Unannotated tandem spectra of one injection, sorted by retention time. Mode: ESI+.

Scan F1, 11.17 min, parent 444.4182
m/z (Th) | int
---: | ---:
409.389 | 1.00
191.176 | 0.91
427.389 | 0.85
205.189 | 0.63
73.028 | 0.61
444.424 | 0.46
123.120 | 0.40
149.135 | 0.34
109.100 | 0.26
137.129 | 0.26
217.193 | 0.24
95.084 | 0.24
371.226 | 0.21
133.097 | 0.19

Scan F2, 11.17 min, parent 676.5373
m/z (Th) | int
---: | ---:
641.574 | 1.00
136.061 | 0.81
591.514 | 0.74
659.579 | 0.47
659.613 | 0.39
376.342 | 0.33
659.439 | 0.31
80.051 | 0.16
641.598 | 0.15
114.126 | 0.10
431.388 | 0.06
385.319 | 0.06

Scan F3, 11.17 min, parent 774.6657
m/z (Th) | int
---: | ---:
774.669 | 1.00
401.354 | 0.15
665.596 | 0.13
701.612 | 0.12
683.613 | 0.09
739.569 | 0.09
665.557 | 0.07
74.099 | 0.07
534.416 | 0.07
693.603 | 0.06
667.611 | 0.05
687.641 | 0.04
477.349 | 0.03
685.626 | 0.03

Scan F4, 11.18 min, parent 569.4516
m/z (Th) | int
---: | ---:
569.450 | 1.00
279.282 | 0.22
533.505 | 0.20
551.507 | 0.19
267.285 | 0.08
265.265 | 0.07
551.523 | 0.06
278.279 | 0.06
505.504 | 0.05
264.264 | 0.04
551.553 | 0.04
307.072 | 0.03
109.100 | 0.02
79.054 | 0.01

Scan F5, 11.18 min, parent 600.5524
m/z (Th) | int
---: | ---:
600.549 | 1.00
582.530 | 0.49
582.555 | 0.42
296.294 | 0.39
564.538 | 0.24
582.583 | 0.10
89.064 | 0.08
149.134 | 0.05
280.301 | 0.03

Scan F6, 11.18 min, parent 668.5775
m/z (Th) | int
---: | ---:
650.572 | 1.00
668.580 | 0.93
650.608 | 0.16
651.495 | 0.10
277.231 | 0.10
402.361 | 0.09
651.547 | 0.08
633.550 | 0.08
512.433 | 0.08
385.320 | 0.06
650.678 | 0.05
632.622 | 0.05
614.558 | 0.05
510.442 | 0.05

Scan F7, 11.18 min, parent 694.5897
m/z (Th) | int
---: | ---:
694.591 | 1.00
676.585 | 0.45
676.673 | 0.38
411.425 | 0.23
649.674 | 0.16
676.543 | 0.14
277.215 | 0.13
650.559 | 0.12
668.586 | 0.11
381.387 | 0.10
534.440 | 0.10
659.626 | 0.08
676.691 | 0.07
412.428 | 0.06

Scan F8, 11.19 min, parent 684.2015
m/z (Th) | int
---: | ---:
684.200 | 1.00
429.088 | 0.80
341.018 | 0.79
355.070 | 0.39
221.084 | 0.22
281.051 | 0.13
266.999 | 0.13
207.032 | 0.12
400.984 | 0.09
147.065 | 0.09
73.048 | 0.08
324.986 | 0.05
295.102 | 0.04
666.596 | 0.04

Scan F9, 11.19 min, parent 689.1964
m/z (Th) | int
---: | ---:
341.019 | 1.00
432.086 | 0.78
344.018 | 0.60
434.089 | 0.54
433.080 | 0.46
343.022 | 0.41
266.996 | 0.35
223.081 | 0.32
429.083 | 0.30
358.066 | 0.29
221.086 | 0.28
345.010 | 0.27
207.034 | 0.26
357.063 | 0.24

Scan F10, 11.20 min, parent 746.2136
m/z (Th) | int
---: | ---:
665.592 | 1.00
701.613 | 0.54
384.324 | 0.34
401.351 | 0.32
683.603 | 0.22

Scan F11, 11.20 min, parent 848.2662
m/z (Th) | int
---: | ---:
848.263 | 1.00
355.070 | 0.85
384.328 | 0.65
371.104 | 0.58
665.591 | 0.44
341.011 | 0.41
355.302 | 0.40
445.119 | 0.36
281.053 | 0.33
429.091 | 0.22
401.352 | 0.16
831.668 | 0.15
266.996 | 0.13
551.503 | 0.12

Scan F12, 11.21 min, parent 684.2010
m/z (Th) | int
---: | ---:
684.200 | 1.00
429.088 | 0.80
341.018 | 0.73
355.070 | 0.35
221.084 | 0.20
281.050 | 0.13
207.033 | 0.12
266.999 | 0.11
147.065 | 0.09
400.985 | 0.08
73.048 | 0.08
666.595 | 0.04
324.985 | 0.04
295.102 | 0.04

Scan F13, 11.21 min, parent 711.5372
m/z (Th) | int
---: | ---:
711.534 | 1.00
648.651 | 0.35
666.648 | 0.21
382.390 | 0.09
341.022 | 0.08
648.614 | 0.07
647.629 | 0.06
381.389 | 0.05
676.582 | 0.05
384.401 | 0.05
693.624 | 0.05
281.052 | 0.04
665.638 | 0.04
147.070 | 0.03

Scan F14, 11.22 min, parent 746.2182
m/z (Th) | int
---: | ---:
665.593 | 1.00
701.614 | 0.50
384.326 | 0.32
401.352 | 0.30
683.607 | 0.23

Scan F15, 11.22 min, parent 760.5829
m/z (Th) | int
---: | ---:
665.596 | 1.00
701.615 | 0.59
384.323 | 0.36
401.354 | 0.33
683.605 | 0.26
760.572 | 0.17
184.073 | 0.11

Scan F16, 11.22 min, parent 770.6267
m/z (Th) | int
---: | ---:
384.317 | 1.00
752.589 | 0.77
665.600 | 0.72
401.349 | 0.59
717.574 | 0.58
409.387 | 0.47
384.332 | 0.46
663.652 | 0.40
581.542 | 0.30
453.343 | 0.26
717.622 | 0.25
385.318 | 0.18
213.150 | 0.18
195.006 | 0.13

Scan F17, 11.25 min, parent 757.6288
m/z (Th) | int
---: | ---:
739.585 | 1.00
577.540 | 0.32
559.526 | 0.31
276.270 | 0.20
277.273 | 0.14
576.529 | 0.06
300.291 | 0.05
260.244 | 0.05
301.292 | 0.05
558.523 | 0.04
259.239 | 0.04

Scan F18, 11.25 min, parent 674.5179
m/z (Th) | int
---: | ---:
639.577 | 1.00
358.312 | 0.47
384.325 | 0.38
657.576 | 0.35
639.604 | 0.29
606.533 | 0.27
401.357 | 0.26
639.534 | 0.21
375.335 | 0.12
489.387 | 0.11
133.083 | 0.08
355.296 | 0.08
656.591 | 0.08
89.057 | 0.07

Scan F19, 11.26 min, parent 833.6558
m/z (Th) | int
---: | ---:
816.633 | 1.00
552.483 | 0.26
833.659 | 0.14
195.039 | 0.13
748.578 | 0.04

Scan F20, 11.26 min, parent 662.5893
m/z (Th) | int
---: | ---:
136.062 | 1.00
311.290 | 0.49
283.262 | 0.47
358.308 | 0.23
626.613 | 0.23
105.069 | 0.09

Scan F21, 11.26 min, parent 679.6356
m/z (Th) | int
---: | ---:
643.624 | 1.00
679.627 | 0.64
663.452 | 0.51
661.627 | 0.51
607.384 | 0.36
381.378 | 0.29
136.063 | 0.17
292.228 | 0.17

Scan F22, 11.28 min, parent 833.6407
m/z (Th) | int
---: | ---:
816.621 | 1.00
552.475 | 0.31
653.592 | 0.22
355.067 | 0.20
265.154 | 0.19
816.578 | 0.17
357.070 | 0.15
815.620 | 0.14
662.486 | 0.12
671.584 | 0.11
666.597 | 0.11
788.614 | 0.11
195.032 | 0.08
817.616 | 0.08

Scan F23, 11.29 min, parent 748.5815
m/z (Th) | int
---: | ---:
667.602 | 1.00
703.631 | 0.60
385.325 | 0.33
748.577 | 0.32
402.356 | 0.27
685.599 | 0.20
386.334 | 0.19
184.073 | 0.19
403.357 | 0.16
401.348 | 0.16
384.329 | 0.13
666.607 | 0.12
551.515 | 0.10
569.515 | 0.06

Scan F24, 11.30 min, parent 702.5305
m/z (Th) | int
---: | ---:
666.598 | 1.00
667.610 | 0.69
384.325 | 0.33
385.329 | 0.28
402.355 | 0.22
386.341 | 0.22
684.608 | 0.20
685.617 | 0.18
401.352 | 0.17
403.367 | 0.09

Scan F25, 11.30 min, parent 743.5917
m/z (Th) | int
---: | ---:
384.326 | 1.00
743.585 | 0.94
666.601 | 0.66
386.348 | 0.54
385.330 | 0.44
666.626 | 0.36
402.356 | 0.33
667.627 | 0.23
195.000 | 0.18
131.085 | 0.15
698.654 | 0.15
355.297 | 0.14
401.337 | 0.14
686.645 | 0.13

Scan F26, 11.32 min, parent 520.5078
m/z (Th) | int
---: | ---:
264.269 | 1.00
208.208 | 0.17
46.068 | 0.08
96.079 | 0.08
282.280 | 0.06
236.239 | 0.04
57.071 | 0.04

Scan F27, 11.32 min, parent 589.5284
m/z (Th) | int
---: | ---:
80.050 | 1.00
544.541 | 0.75
280.293 | 0.40
308.293 | 0.28
121.104 | 0.26
227.125 | 0.24
95.083 | 0.12

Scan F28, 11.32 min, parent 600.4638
m/z (Th) | int
---: | ---:
582.541 | 1.00
409.385 | 0.49
564.525 | 0.36
296.287 | 0.18
163.075 | 0.08

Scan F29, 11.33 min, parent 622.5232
m/z (Th) | int
---: | ---:
604.476 | 1.00
604.545 | 0.72
604.560 | 0.40
395.180 | 0.19
563.469 | 0.12
587.538 | 0.08
360.323 | 0.06

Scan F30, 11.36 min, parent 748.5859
m/z (Th) | int
---: | ---:
667.603 | 1.00
703.628 | 0.50
748.584 | 0.38
551.501 | 0.21
685.615 | 0.19
385.328 | 0.17
402.354 | 0.16
327.289 | 0.14
386.334 | 0.14
299.259 | 0.13
666.600 | 0.12
184.073 | 0.10
403.362 | 0.09
384.326 | 0.09

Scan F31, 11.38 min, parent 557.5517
m/z (Th) | int
---: | ---:
539.515 | 1.00
521.513 | 0.15
284.297 | 0.13
285.296 | 0.11
267.284 | 0.08
539.552 | 0.05

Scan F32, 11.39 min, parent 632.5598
m/z (Th) | int
---: | ---:
632.557 | 1.00
615.465 | 0.09
591.473 | 0.09
339.243 | 0.07

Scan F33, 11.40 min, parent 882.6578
m/z (Th) | int
---: | ---:
882.667 | 1.00
865.514 | 0.03
847.689 | 0.01

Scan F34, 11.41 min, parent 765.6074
m/z (Th) | int
---: | ---:
765.599 | 1.00
648.654 | 0.53
576.537 | 0.37
576.492 | 0.35
707.639 | 0.27
707.584 | 0.20
576.513 | 0.18
666.669 | 0.18
707.607 | 0.16
748.494 | 0.13
670.623 | 0.12
575.494 | 0.11
102.126 | 0.10
666.593 | 0.08

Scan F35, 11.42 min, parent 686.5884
m/z (Th) | int
---: | ---:
668.610 | 1.00
386.338 | 0.43
387.342 | 0.26
669.626 | 0.16
385.327 | 0.14
384.325 | 0.12
403.369 | 0.11
402.354 | 0.11
404.369 | 0.09
401.348 | 0.06
105.069 | 0.06

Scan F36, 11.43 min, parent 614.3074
m/z (Th) | int
---: | ---:
80.050 | 1.00
282.281 | 0.74
579.488 | 0.65
227.203 | 0.56
596.577 | 0.50
137.129 | 0.32
268.987 | 0.22
409.401 | 0.14
121.065 | 0.11
224.086 | 0.10
195.030 | 0.09
181.093 | 0.09

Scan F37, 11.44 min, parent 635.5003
m/z (Th) | int
---: | ---:
600.456 | 1.00
618.424 | 0.28
618.482 | 0.23
635.502 | 0.19
124.006 | 0.16
622.502 | 0.14
622.544 | 0.14
618.460 | 0.14
352.257 | 0.10
334.235 | 0.10
87.047 | 0.05
617.571 | 0.05
600.493 | 0.05

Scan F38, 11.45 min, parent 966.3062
m/z (Th) | int
---: | ---:
445.126 | 1.00
692.585 | 0.83
355.070 | 0.83
429.086 | 0.58
889.232 | 0.52
341.018 | 0.52
503.109 | 0.47
949.885 | 0.43
948.845 | 0.43
371.111 | 0.41
647.658 | 0.36
281.051 | 0.35
371.095 | 0.30
666.609 | 0.18

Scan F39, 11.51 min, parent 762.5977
m/z (Th) | int
---: | ---:
667.598 | 1.00
762.590 | 0.90
703.621 | 0.51
184.074 | 0.37
385.322 | 0.17
384.327 | 0.14
401.347 | 0.12
666.614 | 0.11
745.353 | 0.09
665.578 | 0.09
685.609 | 0.09
402.350 | 0.09
717.600 | 0.08
685.650 | 0.07

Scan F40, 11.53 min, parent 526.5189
m/z (Th) | int
---: | ---:
284.256 | 1.00
508.496 | 0.84
526.515 | 0.57
80.049 | 0.42
136.111 | 0.32
312.289 | 0.26
89.057 | 0.07
101.060 | 0.05

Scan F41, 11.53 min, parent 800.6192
m/z (Th) | int
---: | ---:
665.592 | 1.00
701.615 | 0.57
184.073 | 0.42
603.526 | 0.40
339.288 | 0.37
401.351 | 0.28
384.324 | 0.22
683.596 | 0.21
792.605 | 0.11
792.578 | 0.07
792.653 | 0.05

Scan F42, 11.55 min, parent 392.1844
m/z (Th) | int
---: | ---:
149.021 | 1.00
80.052 | 0.48
150.025 | 0.43
87.044 | 0.39
133.061 | 0.32
148.085 | 0.19
134.067 | 0.18
121.065 | 0.17
135.070 | 0.17
375.199 | 0.13
91.050 | 0.13
106.073 | 0.10
105.068 | 0.10
182.088 | 0.09

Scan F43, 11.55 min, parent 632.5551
m/z (Th) | int
---: | ---:
587.539 | 1.00
105.067 | 0.42
177.115 | 0.41
243.207 | 0.32
46.067 | 0.10

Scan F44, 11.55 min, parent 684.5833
m/z (Th) | int
---: | ---:
666.596 | 1.00
667.611 | 0.65
648.635 | 0.39
386.343 | 0.32
667.579 | 0.28
401.358 | 0.26
385.334 | 0.22
341.018 | 0.21
402.354 | 0.20
648.590 | 0.20
384.322 | 0.20
430.078 | 0.19
666.656 | 0.19
403.363 | 0.13

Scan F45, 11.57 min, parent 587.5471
m/z (Th) | int
---: | ---:
587.540 | 1.00
89.060 | 0.05
163.070 | 0.03

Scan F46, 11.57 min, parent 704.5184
m/z (Th) | int
---: | ---:
669.612 | 1.00
668.600 | 0.51
687.630 | 0.41
386.330 | 0.23
387.342 | 0.20
403.362 | 0.20
385.327 | 0.19
404.369 | 0.14
388.343 | 0.13
402.352 | 0.11
401.349 | 0.10
686.617 | 0.10
384.323 | 0.08
563.498 | 0.06

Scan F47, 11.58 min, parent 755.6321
m/z (Th) | int
---: | ---:
682.646 | 1.00
646.631 | 0.73
755.621 | 0.52
646.607 | 0.37
664.637 | 0.30
737.682 | 0.28
620.507 | 0.22
381.388 | 0.21
663.625 | 0.16
645.614 | 0.13
737.613 | 0.12
702.598 | 0.12
692.678 | 0.12
666.664 | 0.11

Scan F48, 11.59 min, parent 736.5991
m/z (Th) | int
---: | ---:
665.621 | 1.00
701.583 | 0.34
683.560 | 0.34
678.598 | 0.34
100.111 | 0.13

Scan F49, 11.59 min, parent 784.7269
m/z (Th) | int
---: | ---:
784.738 | 1.00
685.615 | 0.74
384.336 | 0.70
667.616 | 0.65
386.338 | 0.45
667.595 | 0.35
100.115 | 0.25
102.127 | 0.24
403.369 | 0.19
726.618 | 0.17
381.371 | 0.16
667.639 | 0.16
685.596 | 0.11
386.356 | 0.08

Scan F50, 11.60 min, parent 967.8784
m/z (Th) | int
---: | ---:
967.873 | 1.00
667.615 | 0.71
665.597 | 0.69
384.325 | 0.35
401.349 | 0.33
949.863 | 0.10
386.339 | 0.10
949.893 | 0.07
403.359 | 0.06
683.591 | 0.05
666.644 | 0.05
386.364 | 0.04

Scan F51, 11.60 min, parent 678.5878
m/z (Th) | int
---: | ---:
151.062 | 1.00
619.527 | 0.64
416.382 | 0.57
152.064 | 0.29
678.595 | 0.19
549.495 | 0.19
549.472 | 0.17
661.441 | 0.17
133.086 | 0.13
619.498 | 0.12
278.275 | 0.08
83.084 | 0.08
97.103 | 0.05
177.114 | 0.04

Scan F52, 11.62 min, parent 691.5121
m/z (Th) | int
---: | ---:
151.061 | 1.00
691.510 | 0.72

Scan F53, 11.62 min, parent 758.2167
m/z (Th) | int
---: | ---:
758.215 | 1.00
281.051 | 0.54
341.016 | 0.27
503.106 | 0.24
429.087 | 0.19
415.036 | 0.15
355.069 | 0.14
221.084 | 0.12
147.066 | 0.09
326.965 | 0.06
207.033 | 0.06
266.999 | 0.04
295.106 | 0.03
73.048 | 0.03

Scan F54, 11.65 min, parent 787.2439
m/z (Th) | int
---: | ---:
102.128 | 1.00
705.582 | 0.79
666.646 | 0.77
103.130 | 0.50
497.200 | 0.44
122.098 | 0.41
752.610 | 0.27
696.642 | 0.26
103.092 | 0.25
46.068 | 0.24
195.003 | 0.21
195.032 | 0.14
682.664 | 0.13
669.593 | 0.13

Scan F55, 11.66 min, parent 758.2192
m/z (Th) | int
---: | ---:
758.219 | 1.00
281.052 | 0.61
341.018 | 0.31
503.104 | 0.31
429.089 | 0.22
355.071 | 0.17
415.034 | 0.16
221.085 | 0.13
147.065 | 0.08
326.967 | 0.06
207.032 | 0.05
267.001 | 0.04
295.104 | 0.03

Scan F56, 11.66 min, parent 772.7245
m/z (Th) | int
---: | ---:
737.697 | 1.00
281.059 | 0.86
713.664 | 0.76
384.330 | 0.63
755.719 | 0.56
341.011 | 0.55
592.553 | 0.52
401.354 | 0.38
456.399 | 0.38
713.617 | 0.32
737.648 | 0.29
355.055 | 0.27
326.985 | 0.26
326.967 | 0.26

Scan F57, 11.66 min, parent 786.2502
m/z (Th) | int
---: | ---:
786.258 | 1.00
102.129 | 0.37
46.070 | 0.11
685.590 | 0.09
401.345 | 0.07
395.166 | 0.07
509.482 | 0.05
718.601 | 0.05
396.173 | 0.05
395.180 | 0.05
701.607 | 0.03
456.395 | 0.03
195.040 | 0.02

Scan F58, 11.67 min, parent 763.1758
m/z (Th) | int
---: | ---:
763.183 | 1.00
283.048 | 0.28
668.611 | 0.27
285.037 | 0.27
282.054 | 0.20
284.046 | 0.16
704.645 | 0.15
703.608 | 0.15
432.088 | 0.15
746.362 | 0.15
385.334 | 0.14
342.024 | 0.13
667.594 | 0.13
508.098 | 0.13

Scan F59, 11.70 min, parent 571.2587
m/z (Th) | int
---: | ---:
571.252 | 1.00
553.550 | 0.93
553.529 | 0.80
181.080 | 0.22
134.068 | 0.20
147.080 | 0.20
133.067 | 0.18
266.293 | 0.14
207.106 | 0.14
228.212 | 0.13
165.089 | 0.11
107.053 | 0.10
514.221 | 0.10
182.083 | 0.09

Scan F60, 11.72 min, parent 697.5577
m/z (Th) | int
---: | ---:
697.557 | 1.00
679.604 | 0.72
661.635 | 0.12
397.377 | 0.07
679.555 | 0.05
638.601 | 0.05
381.376 | 0.05
661.600 | 0.04
648.664 | 0.04
620.598 | 0.04
294.229 | 0.03
643.590 | 0.03
638.624 | 0.03
515.197 | 0.03

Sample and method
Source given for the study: unidentified soil organisms
Acquired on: TripleTOF 5600
Sample: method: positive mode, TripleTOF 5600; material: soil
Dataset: Nitrogen deposition soil samples
Keywords: untargeted soil metabolomics
